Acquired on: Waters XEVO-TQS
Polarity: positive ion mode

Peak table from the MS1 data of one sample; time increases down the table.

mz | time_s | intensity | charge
169.222 | 213 | 2.8e6 | -
153.725 | 213 | 2.8e6 | -
134.322 | 213 | 2.2e6 | -
177.227 | 213 | 2.1e6 | -
224.421 | 215 | 2.8e6 | -
222.500 | 215 | 2.8e6 | -
234.859 | 215 | 1.8e6 | -
111.267 | 217 | 1.3e7 | -
131.376 | 217 | 1.3e7 | -
111.139 | 217 | 1.0e7 | -
111.331 | 217 | 9.8e6 | -
110.627 | 217 | 7.6e6 | -
131.440 | 217 | 7.2e6 | -
127.982 | 217 | 6.7e6 | -
128.046 | 217 | 6.7e6 | -
128.110 | 217 | 6.6e6 | -
125.869 | 217 | 6.5e6 | -
110.563 | 217 | 4.0e6 | -
220.899 | 217 | 4.0e6 | -
112.676 | 217 | 3.7e6 | -
221.219 | 217 | 3.0e6 | -
112.420 | 217 | 3.0e6 | -
148.602 | 217 | 2.7e6 | -
220.835 | 217 | 2.5e6 | -
169.158 | 217 | 2.4e6 | -
327.960 | 217 | 2.2e6 | -
199.319 | 217 | 1.9e6 | -
130.672 | 219 | 2.0e7 | -
130.800 | 219 | 1.9e7 | -
131.056 | 219 | 1.9e7 | -
131.120 | 219 | 1.9e7 | -
130.992 | 219 | 1.7e7 | -
130.736 | 219 | 1.7e7 | -
131.248 | 219 | 1.6e7 | -
131.312 | 219 | 1.4e7 | -
130.608 | 219 | 1.4e7 | -
171.144 | 219 | 4.7e6 | -
149.051 | 219 | 2.9e6 | -
226.598 | 219 | 2.5e6 | -
176.971 | 219 | 2.4e6 | -
217.313 | 219 | 2.4e6 | -
124.268 | 219 | 2.3e6 | -
151.292 | 219 | 2.2e6 | -
222.564 | 219 | 1.8e6 | -
128.174 | 221 | 5.5e6 | -
128.302 | 221 | 5.1e6 | -
151.036 | 221 | 3.8e6 | -
150.908 | 221 | 3.6e6 | -
178.700 | 221 | 2.8e6 | -
292.680 | 221 | 2.4e6 | -
122.154 | 221 | 2.1e6 | -
125.933 | 223 | 6.8e6 | -
125.805 | 223 | 4.5e6 | -
179.084 | 223 | 3.0e6 | -
217.185 | 223 | 2.3e6 | -
176.651 | 223 | 1.7e6 | -
149.307 | 223 | 1.7e6 | -
126.061 | 225 | 7.6e6 | -
125.740 | 225 | 6.3e6 | -
126.381 | 225 | 5.8e6 | -
125.612 | 225 | 2.8e6 | -
176.907 | 225 | 2.8e6 | -
295.881 | 225 | 2.5e6 | -
117.607 | 225 | 1.8e6 | -
227.559 | 225 | 1.6e6 | -
150.780 | 227 | 4.2e6 | -
130.031 | 227 | 3.7e6 | -
150.267 | 227 | 3.7e6 | -
149.115 | 227 | 3.5e6 | -
150.844 | 227 | 2.9e6 | -
151.164 | 227 | 2.8e6 | -
101.853 | 227 | 2.7e6 | -
150.652 | 227 | 2.5e6 | -
238.893 | 227 | 1.9e6 | -
292.744 | 227 | 1.8e6 | -
112.036 | 229 | 9.8e6 | -
111.075 | 229 | 9.7e6 | -
111.139 | 229 | 8.9e6 | -
112.100 | 229 | 8.2e6 | -
110.819 | 229 | 8.1e6 | -
112.292 | 229 | 8.1e6 | -
111.780 | 229 | 7.7e6 | -
110.883 | 229 | 7.5e6 | -
112.356 | 229 | 6.9e6 | -
111.396 | 229 | 6.9e6 | -
112.228 | 229 | 6.9e6 | -
111.972 | 229 | 6.6e6 | -
110.947 | 229 | 6.4e6 | -
111.716 | 229 | 5.6e6 | -
129.967 | 229 | 2.8e6 | -
98.203 | 229 | 1.8e6 | -
130.864 | 231 | 3.1e7 | -
130.800 | 231 | 3.0e7 | -
130.928 | 231 | 2.9e7 | -
130.736 | 231 | 2.4e7 | -
131.056 | 231 | 2.4e7 | -
131.120 | 231 | 2.2e7 | -
131.184 | 231 | 2.1e7 | -
130.672 | 231 | 1.8e7 | -
131.312 | 231 | 1.4e7 | -
130.543 | 231 | 1.3e7 | -
114.341 | 231 | 4.0e6 | -
114.149 | 231 | 3.6e6 | -
161.346 | 231 | 2.6e6 | -
222.884 | 231 | 2.4e6 | -
101.405 | 231 | 1.9e6 | -
55.935 | 231 | 1.7e6 | -
128.238 | 233 | 5.8e6 | -
118.184 | 233 | 4.6e6 | -
177.035 | 233 | 2.5e6 | -
98.075 | 233 | 2.4e6 | -
86.868 | 236 | 1.2e7 | -
86.676 | 236 | 1.0e7 | -
86.804 | 236 | 1.0e7 | -
86.740 | 236 | 9.5e6 | -
130.479 | 236 | 4.2e6 | -
293.128 | 236 | 3.2e6 | -
69.320 | 236 | 2.5e6 | -
99.484 | 236 | 2.5e6 | -
239.149 | 236 | 2.2e6 | -
145.849 | 236 | 1.7e6 | -
224.165 | 238 | 4.6e6 | -
223.781 | 238 | 4.5e6 | -
224.357 | 238 | 4.5e6 | -
171.976 | 238 | 2.7e6 | -
235.051 | 238 | 2.5e6 | -
100.637 | 238 | 2.4e6 | -
194.645 | 238 | 2.0e6 | -
252.083 | 238 | 1.6e6 | -
113.637 | 240 | 3.3e6 | -
235.179 | 240 | 2.6e6 | -
292.808 | 240 | 2.3e6 | -
123.947 | 240 | 2.3e6 | -
87.764 | 242 | 4.1e6 | -
150.972 | 242 | 3.1e6 | -
97.883 | 242 | 2.6e6 | -
97.691 | 242 | 2.4e6 | -
239.021 | 242 | 2.3e6 | -
101.982 | 242 | 1.7e6 | -
126.125 | 244 | 6.5e6 | -
117.736 | 244 | 3.7e6 | -
150.908 | 244 | 2.5e6 | -
97.819 | 244 | 2.5e6 | -
118.376 | 244 | 1.8e6 | -
130.608 | 246 | 1.5e7 | -
221.732 | 246 | 4.0e6 | -
220.771 | 246 | 3.1e6 | -
100.829 | 246 | 3.0e6 | -
141.878 | 246 | 2.9e6 | -
121.770 | 246 | 2.7e6 | -
141.814 | 246 | 2.6e6 | -
138.933 | 246 | 2.5e6 | -
220.643 | 246 | 2.5e6 | -
101.341 | 246 | 2.2e6 | -
96.922 | 246 | 2.1e6 | -
121.898 | 246 | 1.7e6 | -
121.962 | 248 | 2.6e6 | -
177.099 | 248 | 2.4e6 | -
233.898 | 248 | 2.4e6 | -
55.807 | 248 | 1.9e6 | -
179.340 | 248 | 1.8e6 | -
182.094 | 250 | 1.1e7 | -
181.966 | 250 | 1.0e7 | -
223.973 | 250 | 3.9e6 | -
224.037 | 250 | 3.8e6 | -
223.204 | 250 | 3.3e6 | -
100.445 | 250 | 3.2e6 | -
183.311 | 250 | 2.8e6 | -
183.182 | 250 | 2.7e6 | -
182.606 | 250 | 2.7e6 | -
217.313 | 250 | 2.4e6 | -
296.137 | 250 | 2.4e6 | -
178.764 | 250 | 2.3e6 | -
194.453 | 250 | 1.9e6 | -
182.222 | 252 | 1.1e7 | -
181.902 | 252 | 9.9e6 | -
182.030 | 252 | 9.9e6 | -
182.350 | 252 | 9.2e6 | -
181.710 | 252 | 8.9e6 | -
181.774 | 252 | 7.8e6 | -
182.414 | 252 | 7.5e6 | -
182.478 | 252 | 6.2e6 | -
182.542 | 252 | 3.5e6 | -
161.282 | 252 | 2.4e6 | -
56.127 | 252 | 2.2e6 | -
182.286 | 254 | 9.9e6 | -
182.158 | 254 | 8.7e6 | -
181.838 | 254 | 7.5e6 | -
112.292 | 254 | 5.9e6 | -
181.646 | 254 | 5.0e6 | -
85.075 | 254 | 4.0e6 | -
182.670 | 254 | 2.8e6 | -
199.319 | 254 | 2.3e6 | -
68.487 | 254 | 1.7e6 | -
111.011 | 256 | 8.3e6 | -
110.947 | 256 | 8.2e6 | -
111.139 | 256 | 8.2e6 | -
111.267 | 256 | 8.0e6 | -
110.883 | 256 | 7.0e6 | -
111.331 | 256 | 6.2e6 | -
111.844 | 256 | 5.5e6 | -
68.808 | 256 | 5.0e6 | -
111.396 | 256 | 4.8e6 | -
110.819 | 256 | 4.7e6 | -
110.755 | 256 | 4.3e6 | -
111.588 | 256 | 3.5e6 | -
220.707 | 256 | 2.8e6 | -
223.653 | 256 | 2.5e6 | -
296.201 | 256 | 2.2e6 | -
111.075 | 258 | 8.5e6 | -
111.203 | 258 | 7.2e6 | -
111.716 | 258 | 5.8e6 | -
111.652 | 258 | 5.7e6 | -
111.780 | 258 | 4.9e6 | -
110.691 | 258 | 4.4e6 | -
111.908 | 258 | 3.7e6 | -
195.221 | 258 | 3.4e6 | -
224.421 | 258 | 3.4e6 | -
148.730 | 258 | 3.1e6 | -
292.808 | 258 | 2.4e6 | -
179.020 | 258 | 2.3e6 | -
113.829 | 260 | 4.3e6 | -
112.740 | 260 | 3.1e6 | -
139.061 | 260 | 2.8e6 | -
224.101 | 262 | 4.3e6 | -
134.130 | 262 | 3.7e6 | -
138.933 | 262 | 2.4e6 | -
134.322 | 262 | 2.0e6 | -
194.517 | 262 | 1.9e6 | -
138.804 | 262 | 1.9e6 | -
125.997 | 264 | 7.2e6 | -
110.563 | 264 | 3.7e6 | -
220.771 | 264 | 3.4e6 | -
110.627 | 264 | 3.3e6 | -
149.243 | 264 | 2.4e6 | -
194.901 | 266 | 3.9e6 | -
128.430 | 266 | 3.6e6 | -
87.572 | 266 | 3.0e6 | -
128.302 | 266 | 2.9e6 | -
146.233 | 266 | 2.6e6 | -
296.009 | 266 | 2.3e6 | -
117.607 | 266 | 2.2e6 | -
296.265 | 266 | 2.0e6 | -
179.276 | 266 | 1.9e6 | -
296.329 | 266 | 1.8e6 | -
133.809 | 268 | 2.7e6 | -
194.837 | 268 | 2.6e6 | -
283.139 | 268 | 2.1e6 | -
121.898 | 268 | 1.9e6 | -
150.395 | 270 | 3.1e6 | -
88.341 | 270 | 2.8e6 | -
99.484 | 272 | 3.2e6 | -
181.582 | 272 | 3.1e6 | -
179.981 | 272 | 2.6e6 | -
145.913 | 272 | 2.5e6 | -
149.307 | 272 | 2.4e6 | -
194.709 | 272 | 1.9e6 | -
295.945 | 272 | 1.9e6 | -
278.529 | 274 | 8.2e6 | -
114.213 | 274 | 3.7e6 | -
453.004 | 274 | 2.3e6 | -
221.988 | 276 | 4.8e6 | -
453.068 | 276 | 3.2e6 | -
100.829 | 276 | 3.1e6 | -
148.859 | 276 | 2.9e6 | -
216.673 | 276 | 2.8e6 | -
221.283 | 276 | 2.8e6 | -
134.258 | 276 | 2.6e6 | -
133.617 | 276 | 2.6e6 | -
122.090 | 276 | 2.4e6 | -
453.452 | 276 | 2.3e6 | -
194.965 | 278 | 3.0e6 | -
149.115 | 278 | 2.3e6 | -
113.061 | 280 | 6.2e6 | -
113.125 | 280 | 6.0e6 | -
113.253 | 280 | 5.8e6 | -
112.804 | 280 | 3.0e6 | -
117.671 | 280 | 2.9e6 | -
176.843 | 280 | 2.8e6 | -
112.036 | 280 | 2.5e6 | -
149.179 | 280 | 2.4e6 | -
282.755 | 280 | 2.0e6 | -
220.579 | 280 | 2.0e6 | -
194.453 | 280 | 2.0e6 | -
118.120 | 282 | 4.5e6 | -
88.213 | 282 | 4.5e6 | -
453.196 | 282 | 3.9e6 | -
164.932 | 282 | 3.9e6 | -
220.707 | 282 | 3.8e6 | -
160.577 | 282 | 3.5e6 | -
160.706 | 282 | 3.4e6 | -
217.441 | 282 | 3.4e6 | -
453.260 | 282 | 3.1e6 | -
148.666 | 282 | 2.8e6 | -
160.642 | 284 | 3.4e6 | -
133.745 | 284 | 2.7e6 | -
194.773 | 284 | 2.5e6 | -
55.935 | 284 | 2.3e6 | -
131.120 | 287 | 1.2e7 | -
131.248 | 287 | 8.5e6 | -
131.312 | 287 | 8.3e6 | -
227.046 | 287 | 6.0e6 | -
279.809 | 287 | 5.3e6 | -
117.864 | 287 | 4.1e6 | -
117.800 | 287 | 3.2e6 | -
222.756 | 287 | 2.9e6 | -
216.737 | 287 | 2.9e6 | -
227.559 | 287 | 2.6e6 | -
176.907 | 287 | 2.2e6 | -
101.341 | 287 | 2.1e6 | -
55.743 | 287 | 2.1e6 | -
194.389 | 289 | 5.3e6 | -
222.372 | 289 | 5.2e6 | -
238.829 | 289 | 3.4e6 | -
220.899 | 289 | 3.3e6 | -
220.835 | 289 | 3.3e6 | -
113.765 | 289 | 3.0e6 | -
147.450 | 289 | 3.0e6 | -
222.948 | 289 | 2.7e6 | -
145.721 | 289 | 2.5e6 | -
235.051 | 289 | 2.4e6 | -
112.740 | 289 | 1.8e6 | -
146.361 | 291 | 4.0e6 | -
222.884 | 291 | 2.9e6 | -
223.140 | 291 | 2.6e6 | -
234.987 | 291 | 2.6e6 | -
56.063 | 291 | 2.4e6 | -
178.124 | 293 | 9.7e6 | -
88.020 | 293 | 4.2e6 | -
166.085 | 293 | 2.9e6 | -
251.891 | 293 | 2.7e6 | -
267.067 | 293 | 2.5e6 | -
237.228 | 293 | 2.3e6 | -
236.587 | 295 | 3.7e6 | -
179.212 | 295 | 3.5e6 | -
216.801 | 295 | 3.4e6 | -
237.804 | 295 | 3.4e6 | -
292.872 | 295 | 3.2e6 | -
195.157 | 295 | 2.8e6 | -
239.085 | 295 | 2.7e6 | -
217.313 | 295 | 2.7e6 | -
149.051 | 295 | 2.6e6 | -
237.868 | 295 | 2.5e6 | -
170.631 | 297 | 4.1e6 | -
221.604 | 297 | 3.3e6 | -
223.012 | 297 | 2.9e6 | -
217.377 | 297 | 2.7e6 | -
179.148 | 297 | 2.5e6 | -
296.073 | 297 | 2.2e6 | -
177.675 | 299 | 7.9e6 | -
177.611 | 299 | 7.0e6 | -
222.180 | 299 | 6.6e6 | -
222.500 | 299 | 3.7e6 | -
180.237 | 299 | 3.2e6 | -
178.572 | 299 | 2.9e6 | -
179.725 | 299 | 2.9e6 | -
148.859 | 299 | 2.3e6 | -
279.297 | 301 | 2.3e7 | -
146.041 | 301 | 3.4e6 | -
145.849 | 301 | 3.3e6 | -
179.853 | 301 | 3.2e6 | -
296.777 | 301 | 2.6e6 | -
99.484 | 301 | 2.6e6 | -
234.923 | 301 | 2.4e6 | -
147.706 | 301 | 2.3e6 | -
464.209 | 303 | 7.7e6 | -
464.337 | 303 | 7.4e6 | -
464.273 | 303 | 7.3e6 | -
464.465 | 303 | 5.9e6 | -
179.981 | 303 | 3.5e6 | -
87.828 | 303 | 3.3e6 | -
237.100 | 303 | 3.1e6 | -
221.155 | 303 | 3.0e6 | -
177.291 | 303 | 2.5e6 | -
464.401 | 305 | 6.7e6 | -
464.529 | 305 | 5.8e6 | -
181.902 | 305 | 5.5e6 | -
193.684 | 305 | 4.2e6 | -
182.414 | 305 | 3.8e6 | -
113.701 | 305 | 3.5e6 | -
236.716 | 305 | 3.0e6 | -
238.701 | 305 | 2.5e6 | -
68.616 | 307 | 5.0e6 | -
128.750 | 307 | 4.3e6 | -
114.021 | 307 | 4.2e6 | -
100.765 | 307 | 2.9e6 | -
179.276 | 307 | 2.8e6 | -
508.065 | 309 | 1.8e7 | -
508.321 | 309 | 1.6e7 | -
508.129 | 309 | 1.6e7 | -
509.089 | 309 | 9.7e6 | -
99.548 | 309 | 7.9e6 | -
509.409 | 309 | 7.9e6 | -
100.445 | 309 | 4.3e6 | -
88.277 | 309 | 3.3e6 | -
149.691 | 309 | 3.0e6 | -
194.645 | 309 | 2.7e6 | -
236.459 | 311 | 6.8e6 | -
294.792 | 311 | 3.6e6 | -
55.871 | 311 | 3.5e6 | -
